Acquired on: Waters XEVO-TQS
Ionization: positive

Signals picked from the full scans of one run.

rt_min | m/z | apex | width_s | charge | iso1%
3.23 | 832.242 | 5.3e7 | 21 | - | -
3.23 | 684.771 | 5.3e7 | 15 | - | -
3.23 | 683.490 | 5.2e7 | 16 | - | -
3.23 | 759.915 | 5.2e7 | 18 | - | -
3.23 | 831.538 | 5.1e7 | 15 | - | -
3.23 | 832.370 | 5.0e7 | 17 | - | -
3.23 | 759.979 | 5.0e7 | 19 | - | -
3.23 | 760.043 | 4.7e7 | 18 | - | -
3.23 | 759.723 | 4.6e7 | 18 | - | -
3.23 | 685.859 | 4.6e7 | 16 | - | -
3.23 | 759.659 | 4.5e7 | 28 | - | -
3.23 | 833.394 | 4.5e7 | 21 | - | -
3.23 | 686.051 | 4.4e7 | 15 | - | -
3.23 | 831.474 | 4.3e7 | 16 | - | -
3.23 | 833.842 | 4.3e7 | 23 | - | -
3.23 | 685.923 | 4.3e7 | 16 | - | -
3.23 | 685.539 | 4.3e7 | 16 | - | -
3.23 | 833.714 | 4.2e7 | 17 | - | -
3.23 | 833.586 | 4.2e7 | 16 | - | -
3.23 | 686.115 | 4.1e7 | 16 | - | -
3.23 | 833.522 | 4.0e7 | 16 | - | -
3.23 | 833.266 | 4.0e7 | 19 | - | -
3.23 | 833.202 | 3.9e7 | 24 | - | -
3.23 | 833.778 | 3.9e7 | 19 | - | -
3.23 | 760.235 | 3.8e7 | 30 | - | -
3.23 | 834.226 | 3.6e7 | 16 | - | -
3.25 | 683.938 | 8.0e7 | 16 | - | -
3.25 | 683.810 | 7.7e7 | 16 | - | -
3.25 | 684.066 | 7.4e7 | 16 | - | -
3.25 | 684.195 | 7.2e7 | 16 | - | -
3.25 | 757.867 | 7.2e7 | 28 | - | -
3.25 | 684.130 | 7.1e7 | 16 | - | -
3.25 | 683.618 | 6.7e7 | 16 | - | -
3.25 | 758.187 | 6.1e7 | 19 | - | -
3.25 | 684.387 | 5.8e7 | 16 | - | -
3.25 | 758.251 | 5.7e7 | 26 | - | -
3.25 | 758.955 | 5.7e7 | 25 | - | -
3.25 | 758.891 | 5.5e7 | 24 | - | -
3.25 | 758.379 | 5.4e7 | 23 | - | -
3.25 | 757.483 | 5.4e7 | 20 | - | -
3.25 | 684.579 | 5.4e7 | 15 | - | -
3.25 | 685.027 | 5.4e7 | 15 | - | -
3.25 | 758.827 | 5.4e7 | 19 | - | -
3.25 | 684.899 | 5.4e7 | 16 | - | -
3.25 | 759.019 | 5.3e7 | 17 | - | -
3.25 | 684.706 | 5.2e7 | 16 | - | -
3.25 | 758.635 | 5.2e7 | 19 | - | -
3.25 | 759.851 | 5.1e7 | 17 | - | -
3.25 | 685.091 | 4.9e7 | 16 | - | -
3.25 | 759.403 | 4.8e7 | 20 | - | -
3.25 | 759.787 | 4.7e7 | 25 | - | -
3.25 | 759.211 | 4.7e7 | 24 | - | -
3.25 | 760.107 | 4.6e7 | 20 | - | -
3.25 | 609.945 | 4.6e7 | 15 | - | -
3.25 | 759.275 | 4.5e7 | 24 | - | -
3.25 | 759.467 | 4.5e7 | 31 | - | -
3.25 | 685.795 | 4.4e7 | 16 | - | -
3.25 | 685.155 | 4.4e7 | 16 | - | -
3.25 | 759.339 | 4.4e7 | 24 | - | -
3.25 | 759.595 | 4.4e7 | 17 | - | -
3.25 | 609.881 | 4.3e7 | 16 | - | -
3.25 | 685.411 | 4.3e7 | 15 | - | -
3.25 | 609.689 | 4.1e7 | 14 | - | -
3.25 | 685.283 | 4.1e7 | 16 | - | -
3.25 | 685.603 | 4.1e7 | 16 | - | -
3.25 | 760.171 | 3.8e7 | 30 | - | -
3.26 | 683.874 | 7.9e7 | 15 | - | -
3.26 | 684.002 | 7.8e7 | 16 | - | -
3.26 | 683.682 | 6.8e7 | 16 | - | -
3.26 | 757.675 | 6.6e7 | 21 | - | -
3.26 | 683.554 | 6.1e7 | 15 | - | -
3.26 | 684.514 | 5.5e7 | 16 | - | -
3.26 | 684.835 | 5.4e7 | 16 | - | -
3.26 | 758.699 | 5.3e7 | 33 | - | -
3.26 | 684.963 | 5.1e7 | 16 | - | -
3.26 | 685.347 | 4.7e7 | 16 | - | -
3.26 | 759.147 | 4.6e7 | 29 | - | -
3.26 | 685.219 | 4.6e7 | 16 | - | -
3.26 | 759.531 | 4.5e7 | 23 | - | -
3.26 | 685.731 | 4.5e7 | 16 | - | -
3.26 | 610.009 | 4.4e7 | 16 | - | -
3.26 | 610.073 | 4.4e7 | 15 | - | -
3.26 | 685.987 | 4.3e7 | 15 | - | -
3.26 | 685.475 | 4.3e7 | 16 | - | -
3.26 | 609.817 | 4.1e7 | 16 | - | -
3.26 | 609.625 | 4.0e7 | 14 | - | -
3.26 | 757.419 | 3.9e7 | 20 | - | -
3.26 | 685.667 | 3.9e7 | 16 | - | -
3.26 | 686.179 | 3.8e7 | 16 | - | -
3.26 | 610.201 | 3.6e7 | 16 | - | -
3.28 | 684.322 | 6.2e7 | 16 | - | -
3.28 | 684.643 | 5.5e7 | 16 | - | -
3.28 | 683.426 | 4.2e7 | 16 | - | -
3.28 | 609.753 | 4.2e7 | 14 | - | -
3.28 | 610.137 | 3.9e7 | 15 | - | -
3.40 | 179.062 | 4.6e7 | 65 | - | -
3.40 | 179.126 | 4.4e7 | 14 | - | -
3.40 | 178.934 | 4.3e7 | 4 | - | -
3.40 | 178.998 | 4.1e7 | 65 | - | -
3.40 | 178.870 | 3.9e7 | 65 | - | -
3.40 | 179.190 | 3.8e7 | 5 | - | -
3.40 | 178.806 | 3.7e7 | 65 | - | -
3.40 | 179.254 | 3.7e7 | 65 | - | -
3.40 | 178.678 | 3.6e7 | 5 | - | -
3.40 | 178.742 | 3.6e7 | 4 | - | -
3.83 | 140.073 | 6.1e7 | 54 | - | -
3.83 | 139.753 | 5.7e7 | 55 | - | -
3.85 | 140.201 | 5.5e7 | 54 | - | -
3.85 | 139.625 | 4.8e7 | 54 | - | -
3.90 | 140.265 | 4.4e7 | 54 | - | -
3.97 | 139.817 | 6.1e7 | 54 | - | -
3.97 | 139.689 | 5.2e7 | 55 | - | -
3.99 | 140.137 | 5.9e7 | 55 | - | -
3.99 | 139.561 | 4.2e7 | 54 | - | -
4.36 | 140.009 | 6.1e7 | 54 | - | -
4.39 | 139.945 | 6.0e7 | 55 | - | -
4.39 | 139.881 | 6.0e7 | 54 | - | -
4.50 | 269.010 | 1.3e8 | 7 | - | -
4.50 | 269.202 | 1.3e8 | 7 | - | -
4.50 | 269.138 | 1.3e8 | 7 | - | -
4.50 | 269.074 | 1.3e8 | 7 | - | -
4.50 | 268.754 | 1.3e8 | 7 | - | -
4.50 | 268.690 | 1.3e8 | 7 | - | -
4.50 | 268.626 | 1.3e8 | 7 | - | -
4.50 | 268.562 | 1.3e8 | 7 | - | -
4.50 | 268.498 | 1.3e8 | 7 | - | -
4.50 | 268.882 | 1.3e8 | 7 | - | -
4.50 | 268.818 | 1.3e8 | 7 | - | -
4.50 | 268.946 | 1.3e8 | 7 | - | -
4.50 | 104.668 | 7.9e7 | 5 | - | -
4.50 | 128.485 | 5.3e7 | 8 | - | -
4.52 | 514.313 | 1.3e8 | 381 | - | -
4.52 | 514.377 | 1.3e8 | 381 | - | -
4.52 | 186.937 | 1.3e8 | 5 | - | -
4.52 | 187.001 | 1.3e8 | 5 | - | -
4.52 | 187.065 | 1.3e8 | 5 | - | -
4.52 | 187.129 | 1.3e8 | 5 | - | -
4.52 | 187.193 | 1.3e8 | 5 | - | -
4.52 | 187.257 | 1.3e8 | 4 | - | -
4.52 | 186.873 | 1.3e8 | 5 | - | -
4.52 | 515.274 | 1.3e8 | 6 | - | -
4.52 | 186.809 | 1.3e8 | 5 | - | -
4.52 | 596.887 | 1.3e8 | 3 | - | -
4.52 | 596.759 | 1.3e8 | 3 | - | -
4.52 | 596.631 | 1.3e8 | 3 | - | -
4.52 | 596.567 | 1.3e8 | 3 | - | -
4.52 | 186.617 | 1.3e8 | 5 | - | -
4.52 | 186.681 | 1.3e8 | 5 | - | -
4.52 | 186.745 | 1.3e8 | 5 | - | -
4.52 | 515.210 | 1.3e8 | 6 | - | -
4.52 | 515.146 | 1.3e8 | 7 | - | -
4.52 | 514.569 | 1.3e8 | 375 | - | -
4.52 | 514.506 | 1.3e8 | 377 | - | -
4.52 | 514.442 | 1.3e8 | 381 | - | -
4.52 | 515.082 | 1.3e8 | 7 | - | -
4.52 | 269.330 | 1.3e8 | 5 | - | -
4.52 | 515.018 | 1.3e8 | 7 | - | -
4.52 | 514.954 | 1.3e8 | 7 | - | -
4.52 | 514.890 | 1.3e8 | 7 | - | -
4.52 | 514.826 | 1.3e8 | 7 | - | -
4.52 | 514.762 | 1.3e8 | 10 | - | -
4.52 | 514.698 | 1.3e8 | 289 | - | -
4.52 | 514.634 | 1.3e8 | 350 | - | -
4.52 | 596.951 | 1.3e8 | 3 | - | -
4.52 | 432.634 | 1.3e8 | 5 | - | -
4.52 | 432.570 | 1.3e8 | 5 | - | -
4.52 | 432.506 | 1.3e8 | 5 | - | -
4.52 | 432.442 | 1.3e8 | 4 | - | -
4.52 | 432.378 | 1.3e8 | 4 | - | -
4.52 | 268.434 | 1.3e8 | 6 | - | -
4.52 | 432.698 | 1.3e8 | 5 | - | -
4.52 | 433.210 | 1.3e8 | 4 | - | -
4.52 | 433.146 | 1.3e8 | 5 | - | -
4.52 | 433.082 | 1.3e8 | 5 | - | -
4.52 | 433.018 | 1.3e8 | 5 | - | -
4.52 | 432.954 | 1.3e8 | 5 | - | -
4.52 | 432.890 | 1.3e8 | 5 | - | -
4.52 | 432.826 | 1.3e8 | 5 | - | -
4.52 | 432.762 | 1.3e8 | 5 | - | -
4.52 | 186.553 | 1.3e8 | 4 | - | -
4.52 | 269.394 | 1.3e8 | 5 | - | -
4.52 | 433.274 | 1.3e8 | 4 | - | -
4.52 | 760.811 | 1.3e8 | 6 | - | -
4.52 | 760.683 | 1.3e8 | 5 | - | -
4.52 | 760.619 | 1.3e8 | 6 | - | -
4.52 | 760.939 | 1.2e8 | 6 | - | -
4.52 | 760.427 | 1.2e8 | 5 | - | -
4.52 | 760.555 | 1.2e8 | 3 | - | -
4.52 | 760.491 | 1.2e8 | 5 | - | -
4.52 | 760.875 | 1.2e8 | 3 | - | -
4.52 | 187.321 | 1.1e8 | 4 | - | -
4.52 | 186.489 | 1.1e8 | 4 | - | -
4.52 | 760.363 | 1.1e8 | 6 | - | -
4.52 | 104.988 | 1.1e8 | 5 | - | -
4.52 | 105.052 | 1.1e8 | 5 | - | -
4.52 | 104.924 | 1.1e8 | 5 | - | -
4.52 | 105.116 | 1.1e8 | 5 | - | -
4.52 | 433.338 | 1.0e8 | 4 | - | -
4.52 | 105.180 | 1.0e8 | 4 | - | -
4.52 | 104.860 | 1.0e8 | 4 | - | -
